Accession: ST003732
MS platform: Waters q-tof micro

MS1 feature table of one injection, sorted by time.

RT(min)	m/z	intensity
4.64	627.536	4.0e3
4.64	844.598	3.6e3
4.64	814.590	2.9e3
4.64	912.649	2.2e3
4.64	678.510	2.1e3
4.64	814.543	1.5e3
4.64	808.609	5.2e3
4.64	648.497	2.0e3
4.64	763.488	1.4e3
4.64	495.444	1.3e3
4.65	858.601	1.1e4
4.65	390.278	4.4e3
4.65	717.529	3.0e3
4.65	809.600	2.4e3
4.65	788.549	4.9e3
4.65	790.546	4.3e3
4.65	845.594	2.1e3
4.65	819.608	6.3e3
4.65	613.521	4.2e3
4.65	874.572	3.0e3
4.65	338.345	1.3e3
4.66	705.588	3.1e3
4.66	533.506	1.5e3
4.66	285.243	1.4e3
4.66	808.592	6.9e3
4.66	764.614	4.1e3
4.66	783.597	3.7e3
4.66	521.457	2.6e3
4.66	822.534	2.1e3
4.66	556.496	1.4e3
4.67	563.506	3.4e3
4.67	815.562	2.6e3
4.67	809.584	2.3e3
4.67	722.508	1.6e3
4.67	533.494	1.3e3
4.68	764.525	1.6e3
4.68	697.506	1.4e3
4.68	783.611	5.3e3
4.68	886.636	4.0e3
4.68	848.555	3.6e3
